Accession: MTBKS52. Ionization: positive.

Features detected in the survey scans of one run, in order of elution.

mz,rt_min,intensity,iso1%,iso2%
341.266,16.35,2.1e1,-,-
689.564,16.35,1.5e1,-,-
928.251,16.35,1.5e1,-,-
105.955,16.35,1.4e1,-,-
524.509,16.35,4.7e1,-,-
184.989,16.35,3.7e1,-,-
496.327,16.35,3.4e1,44,-
546.497,16.35,2.8e1,-,-
547.491,16.35,2.3e1,-,-
596.596,16.36,5.8e1,-,-
574.530,16.36,3.8e1,-,-
573.513,16.36,2.9e1,-,-
556.565,16.36,2.4e1,-,-
112.088,16.36,2.2e1,-,-
391.281,16.36,1.9e1,-,-
564.544,16.37,6.3e1,-,-
548.519,16.37,3.7e1,-,-
570.441,16.37,1.8e1,-,-
927.644,16.37,1.5e1,-,-
568.573,16.38,6.7e1,-,-
925.631,16.38,6.1e1,-,-
512.510,16.38,3.0e1,-,-
649.634,16.38,2.7e1,-,-
521.472,16.38,2.6e1,-,-
407.322,16.38,2.2e1,-,-
474.810,16.38,1.3e1,-,-
526.522,16.39,3.3e1,-,-
599.506,16.39,3.2e1,-,-
614.554,16.39,3.1e1,-,-
380.325,16.39,2.8e1,-,-
670.596,16.39,2.8e1,-,-
622.615,16.40,6.9e1,-,-
538.528,16.40,6.0e1,-,-
595.590,16.40,4.8e1,-,-
708.712,16.40,2.8e1,-,-
732.713,16.40,2.2e1,-,-
136.021,16.40,1.6e1,-,-
635.627,16.41,4.1e1,-,-
672.621,16.41,3.1e1,-,-
525.505,16.41,2.7e1,-,-
651.649,16.41,2.7e1,-,-
667.562,16.41,1.6e1,-,-
408.359,16.41,1.6e1,-,-
578.562,16.41,6.9e1,-,-
590.561,16.41,6.8e1,-,-
568.575,16.41,5.9e1,-,-
624.630,16.41,4.7e1,-,-
876.651,16.41,4.7e1,-,-
882.598,16.41,4.4e1,-,-
686.656,16.41,3.6e1,-,-
357.265,16.41,3.4e1,-,-
549.511,16.41,2.9e1,-,-
537.505,16.41,2.8e1,-,-
615.546,16.41,2.7e1,-,-
904.689,16.41,2.2e1,-,-
687.628,16.41,2.1e1,-,-
102.089,16.41,1.8e1,-,-
526.412,16.41,1.6e1,-,-
355.279,16.41,1.4e1,-,-
676.667,16.42,3.5e1,-,-
663.446,16.42,3.0e1,-,-
531.448,16.42,2.4e1,-,-
243.887,16.42,2.0e1,-,-
620.611,16.43,6.4e1,-,-
562.521,16.43,5.3e1,-,-
143.961,16.43,3.1e1,-,-
560.505,16.43,3.0e1,-,-
522.485,16.43,2.8e1,-,-
102.126,16.43,2.2e1,-,-
494.456,16.43,1.9e1,-,-
436.379,16.43,1.6e1,-,-
605.561,16.44,4.7e1,-,-
680.682,16.44,3.1e1,-,-
182.963,16.44,1.8e1,-,-
616.569,16.45,4.3e1,-,-
563.516,16.45,3.9e1,-,-
601.537,16.45,2.9e1,-,-
487.363,16.45,2.5e1,-,-
273.166,16.45,2.0e1,-,-
618.588,16.46,6.5e1,-,-
664.650,16.46,4.9e1,-,-
660.628,16.46,4.6e1,-,-
485.371,16.46,2.5e1,-,-
720.716,16.46,2.3e1,-,-
413.268,16.46,2.2e1,-,-
656.606,16.46,3.0e1,-,-
535.494,16.46,2.9e1,-,-
718.705,16.46,2.7e1,-,-
339.341,16.46,2.1e1,-,-
511.493,16.46,2.0e1,-,-
112.090,16.46,1.9e1,-,-
337.305,16.46,1.8e1,-,-
336.319,16.47,5.0e1,-,-
567.548,16.47,4.1e1,-,-
789.593,16.47,3.8e1,-,-
424.370,16.47,1.8e1,-,-
525.515,16.47,1.7e1,-,-
632.593,16.48,6.0e1,-,-
579.556,16.48,4.5e1,-,-
794.546,16.48,4.1e1,-,-
672.616,16.48,3.5e1,-,-
587.516,16.48,3.2e1,-,-
598.618,16.48,2.7e1,-,-
217.105,16.48,2.2e1,-,-
371.260,16.48,1.8e1,-,-
593.573,16.49,5.3e1,-,-
658.601,16.49,4.8e1,-,-
630.590,16.49,4.1e1,-,-
565.541,16.49,3.8e1,-,-
635.616,16.49,3.8e1,-,-
534.494,16.49,3.5e1,-,-
512.510,16.49,3.4e1,-,-
663.645,16.49,2.9e1,-,-
669.581,16.49,1.9e1,-,-
518.459,16.49,1.7e1,-,-
555.448,16.49,1.4e1,-,-
592.569,16.50,6.7e1,-,-
622.606,16.50,5.3e1,-,-
588.543,16.50,4.4e1,-,-
413.277,16.50,3.0e1,-,-
563.523,16.50,3.0e1,-,-
526.534,16.50,3.0e1,-,-
542.555,16.50,1.9e1,-,-
608.596,16.51,6.7e1,-,-
624.626,16.51,5.7e1,-,-
338.335,16.51,5.2e1,-,-
745.587,16.51,4.7e1,-,-
591.545,16.51,4.3e1,-,-
548.507,16.51,3.7e1,-,-
522.505,16.51,2.7e1,-,-
452.383,16.51,1.7e1,-,-
604.568,16.52,6.1e1,-,-
610.619,16.52,5.0e1,-,-
813.509,16.52,4.7e1,-,-
406.333,16.52,4.5e1,-,-
688.653,16.52,4.3e1,-,-
146.982,16.52,4.3e1,-,-
595.591,16.52,4.0e1,-,-
577.541,16.52,3.9e1,-,-
702.670,16.52,3.0e1,-,-
568.575,16.52,6.0e1,-,-
631.581,16.52,3.8e1,-,-
707.512,16.52,2.4e1,-,-
393.296,16.52,1.5e1,-,-
552.542,16.53,6.2e1,-,-
582.583,16.53,5.8e1,-,-
648.618,16.53,5.1e1,-,-
553.526,16.53,3.9e1,-,-
597.597,16.53,2.4e1,-,-
675.633,16.53,2.4e1,-,-
543.450,16.53,2.2e1,-,-
732.665,16.53,1.7e1,-,-
521.477,16.53,1.6e1,-,-
594.588,16.54,7.3e1,-,-
620.599,16.54,7.0e1,-,-
664.665,16.54,4.9e1,-,-
644.591,16.54,4.6e1,-,-
588.535,16.54,4.2e1,-,-
701.575,16.54,3.8e1,-,-
549.519,16.54,3.2e1,-,-
103.957,16.54,3.0e1,-,-
547.488,16.54,2.6e1,-,-
525.518,16.54,2.2e1,-,-
793.574,16.54,1.7e1,-,-
578.557,16.55,6.2e1,-,-
622.615,16.55,6.0e1,-,-
567.557,16.55,3.7e1,-,-
401.289,16.55,3.3e1,-,-
112.087,16.55,2.3e1,-,-
545.465,16.55,2.2e1,-,-
688.497,16.55,1.7e1,-,-
621.611,16.56,4.6e1,-,-
609.595,16.56,4.1e1,-,-
385.282,16.56,2.8e1,-,-
494.468,16.56,2.1e1,-,-
597.482,16.56,2.1e1,-,-
764.530,16.56,1.5e1,-,-
580.564,16.57,6.6e1,-,-
632.591,16.57,5.5e1,-,-
674.643,16.57,3.8e1,-,-
617.574,16.57,3.5e1,-,-
565.532,16.57,3.3e1,-,-
693.461,16.57,2.5e1,-,-
143.959,16.57,2.3e1,-,-
505.443,16.57,1.4e1,-,-
564.537,16.57,5.8e1,-,-
660.633,16.57,5.0e1,-,-
647.616,16.57,4.4e1,-,-
561.505,16.57,2.9e1,-,-
441.335,16.57,1.7e1,-,-
483.445,16.57,1.5e1,-,-
661.479,16.58,6.2e1,-,-
587.516,16.58,3.7e1,-,-
623.622,16.58,3.7e1,-,-
415.296,16.58,2.1e1,-,-
424.362,16.58,2.1e1,-,-
607.581,16.59,4.7e1,-,-
445.310,16.59,3.0e1,-,-
489.340,16.59,2.2e1,-,-
598.615,16.59,2.2e1,-,-
